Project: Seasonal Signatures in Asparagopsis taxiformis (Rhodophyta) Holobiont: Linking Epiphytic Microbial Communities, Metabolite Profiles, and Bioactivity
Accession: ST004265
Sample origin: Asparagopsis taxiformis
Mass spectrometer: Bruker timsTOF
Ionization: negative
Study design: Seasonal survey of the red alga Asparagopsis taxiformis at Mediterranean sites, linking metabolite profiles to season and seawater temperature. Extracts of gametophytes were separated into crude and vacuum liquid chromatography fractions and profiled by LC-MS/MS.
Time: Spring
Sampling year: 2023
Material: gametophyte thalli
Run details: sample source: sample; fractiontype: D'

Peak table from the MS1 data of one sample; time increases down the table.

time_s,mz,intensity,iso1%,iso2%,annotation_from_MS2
475,590.667,5.6e3,-,-,
475,592.665,5.3e3,-,-,
476,273.150,5.6e3,-,-,
480,227.202,1.6e5,15,1,
481,642.509,7.3e3,-,-,
481,240.752,6.8e3,-,-,
482,638.513,2.1e4,11,75,
482,636.515,1.6e4,-,-,
482,160.843,1.1e4,-,-,
482,238.754,6.8e3,-,-,
482,634.517,6.2e3,-,-,
482,158.845,6.1e3,-,-,
482,162.841,5.1e3,-,-,
482,684.502,4.4e3,-,-,
486,250.145,5.7e3,-,-,
493,390.289,4.4e3,-,-,
496,205.160,2.2e5,16,1,
500,253.217,1.4e5,18,-,
502,291.197,2.1e4,22,-,
502,281.249,1.1e4,21,-,
507,126.905,4.7e5,-,-,
508,241.217,1.1e5,17,-,
512,279.233,6.9e4,20,-,
512,353.306,2.4e4,24,-,
512,301.218,9.4e3,-,-,
512,288.779,7.1e3,-,-,
513,754.909,4.2e3,-,-,
518,429.247,4.8e3,36,-,
521,439.307,1.3e4,29,-,
521,484.306,6.8e3,-,-,
525,306.200,1.4e4,-,-,
525,334.312,4.8e3,-,-,
527,267.233,3.3e4,18,-,
527,352.322,2.0e4,24,-,C22H42NO2-
527,412.343,1.6e4,22,-,
527,351.291,1.2e4,27,-,
527,521.421,4.7e3,36,-,
527,307.196,4.6e3,-,-,
528,534.303,6.9e3,-,-,
530,233.191,6.7e3,-,-,
530,350.307,4.6e3,-,-,
533,284.260,4.4e3,-,-,
534,690.284,1.1e4,34,-,
536,337.237,5.0e3,-,-,
537,255.233,1.6e6,16,2,
537,585.529,1.6e4,46,-,
537,323.221,5.8e3,-,-,
537,295.226,5.4e3,-,-,
537,467.231,4.6e3,-,-,
547,303.233,1.6e4,24,-,
547,680.318,4.1e3,-,-,
549,281.249,5.6e5,20,2,
549,655.422,1.0e5,42,11,
549,691.399,3.2e4,40,37,C39H60ClO8-
549,611.544,8.1e3,38,-,
549,596.968,8.1e3,-,-,
549,594.970,7.7e3,-,-,
549,598.965,5.4e3,-,-,
551,295.265,1.6e4,-,-,
551,138.940,5.2e3,-,-,
551,124.924,4.8e3,-,-,
553,461.363,1.0e4,30,-,
553,140.938,5.4e3,-,-,
556,695.312,1.4e5,36,9,
556,681.296,4.9e4,39,9,
556,671.267,8.1e3,-,-,
556,447.134,4.1e3,-,-,
558,270.252,1.9e4,-,-,
558,172.911,7.0e3,-,-,
564,494.349,6.6e3,-,-,
565,407.266,1.2e5,29,10,
565,269.249,9.4e4,-,-,
565,443.242,4.9e4,30,45,
565,467.287,3.3e4,33,-,
568,453.271,2.5e4,32,-,
570,479.374,2.4e4,33,-,
572,658.277,1.6e4,32,-,
572,672.293,1.1e4,-,-,
574,242.176,1.6e4,12,-,C13H24NO3-
574,157.123,9.9e3,-,-,
574,649.297,5.3e3,-,-,
576,765.481,5.1e4,42,16,
581,295.264,1.5e5,21,3,
581,567.390,1.3e4,35,-,
583,223.028,8.2e3,-,-,
585,339.327,1.7e4,29,-,
587,369.301,1.0e4,-,-,
590,686.308,1.7e5,30,5,
590,700.324,1.0e5,31,6,
590,672.293,2.0e4,32,-,
590,516.288,1.7e4,28,-,
590,640.303,1.4e4,27,-,
590,667.422,9.3e3,-,-,
590,676.278,8.5e3,30,38,
590,496.282,7.4e3,29,-,
590,476.276,7.4e3,28,-,
590,556.301,5.5e3,32,-,
590,680.318,4.5e3,44,-,
592,658.277,3.0e4,30,-,
592,525.371,6.3e3,31,-,
